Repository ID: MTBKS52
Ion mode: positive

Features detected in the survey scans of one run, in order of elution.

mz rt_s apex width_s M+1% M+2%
625.638 1034 4.3e1 5 - -
921.434 1034 3.1e1 3 - -
712.659 1034 4.3e1 5 - -
689.674 1034 4.0e1 7 - -
518.465 1034 3.7e1 7 - -
559.499 1034 3.4e1 4 - -
938.751 1034 2.6e1 4 - -
103.958 1034 2.3e1 8 - -
673.878 1034 2.2e1 3 - -
704.689 1035 6.8e1 11 - -
600.546 1035 6.0e1 15 - -
718.703 1035 4.9e1 8 - -
714.672 1035 4.1e1 7 - -
530.838 1035 2.5e1 11 - -
527.538 1035 2.5e1 5 - -
593.580 1035 6.6e1 4 - -
716.691 1035 4.6e1 6 - -
587.513 1035 4.5e1 5 - -
406.324 1035 3.6e1 4 - -
702.667 1036 5.8e1 7 - -
628.565 1036 5.6e1 9 - -
601.530 1036 4.9e1 10 - -
1083.772 1036 3.7e1 5 - -
701.406 1036 6.5e1 7 - -
600.540 1036 5.8e1 5 - -
736.539 1036 5.4e1 6 67 -
563.523 1036 5.4e1 5 - -
777.527 1036 5.1e1 7 - -
535.491 1036 4.6e1 9 - -
561.500 1036 4.4e1 5 - -
706.711 1036 4.4e1 3 - -
754.414 1036 3.5e1 7 - -
521.481 1036 3.0e1 4 - -
584.500 1036 2.9e1 5 - -
775.560 1036 2.0e1 4 - -
753.422 1037 5.5e1 7 - -
675.649 1037 5.4e1 9 - -
747.518 1037 5.4e1 4 - -
487.355 1037 5.2e1 6 - -
549.507 1037 4.5e1 8 - -
682.637 1037 4.5e1 4 - -
1347.870 1037 3.9e1 4 - -
720.717 1037 3.2e1 3 - -
671.615 1037 3.0e1 7 - -
186.153 1037 1.8e1 4 - -
507.474 1037 1.5e1 4 - -
903.724 1037 6.0e1 7 - -
541.550 1037 3.8e1 12 - -
730.702 1037 3.6e1 3 - -
1084.771 1037 3.3e1 6 - -
715.668 1037 3.0e1 4 - -
484.478 1037 3.0e1 3 - -
717.702 1037 2.9e1 6 - -
1042.783 1037 2.4e1 6 - -
735.763 1037 2.1e1 5 - -
955.589 1037 1.9e1 4 - -
745.737 1037 1.9e1 4 - -
422.334 1038 6.5e1 8 - -
498.897 1038 6.3e1 13 - -
567.565 1038 5.7e1 4 - -
716.686 1038 4.7e1 4 - -
571.482 1038 2.7e1 4 - -
478.439 1038 2.5e1 4 - -
466.427 1038 1.9e1 7 - -
619.596 1039 6.4e1 3 - -
647.616 1039 6.2e1 15 - -
531.379 1039 4.3e1 4 - -
640.559 1039 3.9e1 7 - -
680.679 1039 5.9e1 5 - -
634.869 1039 5.7e1 5 - -
589.543 1039 5.5e1 9 - -
663.650 1039 5.3e1 4 - -
577.537 1039 5.2e1 5 - -
661.625 1039 4.9e1 7 - -
668.608 1039 4.2e1 7 - -
401.937 1039 3.3e1 9 - -
537.889 1039 2.9e1 6 - -
313.234 1039 2.0e1 7 - -
767.729 1039 2.0e1 3 - -
427.304 1039 1.7e1 3 - -
642.582 1040 6.6e1 5 - -
565.544 1040 6.4e1 12 - -
612.635 1040 4.8e1 11 - -
469.919 1040 4.3e1 11 - -
557.476 1040 3.4e1 3 - -
906.829 1040 3.2e1 6 - -
480.456 1040 2.9e1 4 - -
530.473 1040 2.7e1 3 - -
701.674 1040 2.5e1 3 - -
143.066 1040 2.2e1 8 - -
553.537 1040 6.5e1 5 - -
512.510 1040 5.6e1 13 - -
702.853 1040 5.4e1 15 - -
399.317 1040 5.1e1 6 - -
555.558 1040 4.1e1 4 - -
107.967 1040 1.9e1 3 - -
493.436 1040 1.9e1 5 - -
468.448 1040 1.9e1 6 - -
690.670 1041 6.6e1 9 - -
643.581 1041 5.7e1 7 - -
533.473 1041 3.6e1 4 - -
559.485 1041 3.1e1 5 - -
740.688 1041 2.4e1 4 - -
877.856 1041 1.4e1 4 - -
563.518 1041 5.8e1 5 - -
670.612 1041 5.5e1 11 - -
684.626 1041 5.3e1 15 - -
679.684 1041 4.1e1 3 - -
585.497 1041 3.6e1 4 - -
573.501 1041 3.6e1 3 - -
600.549 1042 5.6e1 3 - -
551.524 1042 5.6e1 13 - -
561.509 1042 5.5e1 4 - -
338.337 1042 4.9e1 5 - -
694.711 1042 4.3e1 6 - -
904.725 1042 3.9e1 11 - -
406.325 1042 3.7e1 9 - -
795.576 1042 2.3e1 5 - -
393.297 1042 1.9e1 5 - -
665.668 1043 5.3e1 9 - -
497.478 1043 2.6e1 7 - -
557.453 1043 2.3e1 6 - -
685.201 1043 1.8e1 3 - -
704.693 1043 6.1e1 5 - -
838.835 1043 4.4e1 6 - -
802.786 1043 3.9e1 20 - -
691.699 1043 3.4e1 4 - -
482.465 1043 3.3e1 5 - -
612.524 1043 3.1e1 4 - -
751.515 1043 2.6e1 4 - -
478.437 1043 2.1e1 5 - -
865.603 1043 2.0e1 3 - -
623.621 1044 6.7e1 3 - -
512.518 1044 5.0e1 3 - -
764.512 1044 4.7e1 5 - -
498.495 1044 4.5e1 21 - -
667.690 1044 3.1e1 4 - -
698.219 1044 2.7e1 8 - -
628.571 1044 6.2e1 4 - -
686.650 1044 5.8e1 7 - -
575.521 1044 5.7e1 6 - -
903.739 1044 5.6e1 3 - -
675.660 1044 4.7e1 7 - -
495.472 1044 2.6e1 5 - -
870.767 1044 2.4e1 6 - -
731.710 1044 2.2e1 6 - -
611.496 1044 2.2e1 4 - -
809.850 1044 2.2e1 4 - -
603.550 1045 6.2e1 13 - -
498.905 1045 6.2e1 6 - -
631.589 1045 5.6e1 6 - -
693.673 1045 4.2e1 5 - -
718.714 1045 4.1e1 7 - -
338.342 1045 3.5e1 11 - -
523.499 1045 3.5e1 5 - -
571.599 1045 2.1e1 4 - -
565.542 1045 6.4e1 6 - -
115.085 1045 6.0e1 33 - -
600.534 1045 5.8e1 5 - -
629.569 1045 5.8e1 6 - -
617.574 1045 5.7e1 5 - -
558.491 1045 4.7e1 4 - -
535.492 1045 3.9e1 10 - -
545.466 1045 3.2e1 7 - -
129.989 1045 3.2e1 3 - -
486.497 1045 2.1e1 10 - -
531.392 1046 4.1e1 7 - -
447.901 1046 2.9e1 2 - -
633.610 1046 6.5e1 7 - -
716.690 1046 4.7e1 7 - -
525.513 1046 4.6e1 23 - -
671.616 1046 3.9e1 4 - -
506.467 1046 3.8e1 5 - -
777.572 1046 3.7e1 3 - -
742.719 1046 3.1e1 5 - -
521.465 1046 2.7e1 3 - -
341.264 1046 2.5e1 5 - -
519.463 1046 2.4e1 6 - -
537.509 1047 5.3e1 6 - -
569.579 1047 4.8e1 4 - -
587.518 1047 4.4e1 7 - -
544.475 1047 3.5e1 10 - -
510.495 1047 6.2e1 25 - -
572.503 1047 5.2e1 8 - -
692.693 1048 6.7e1 6 - -
934.487 1048 6.4e1 3 - -
759.385 1048 6.2e1 6 - -
146.979 1048 3.7e1 10 - -
555.567 1048 3.5e1 12 - -
466.426 1048 2.9e1 6 - -
881.477 1048 2.7e1 4 - -
740.696 1048 2.3e1 6 - -
882.485 1048 5.1e1 5 - -
1545.985 1048 5.0e1 2 - -
740.479 1048 4.9e1 3 - -
745.399 1048 4.8e1 3 - -
1070.450 1048 3.4e1 4 - -
573.506 1048 3.2e1 5 - -
599.504 1048 2.4e1 4 - -
686.448 1049 6.3e1 5 - -
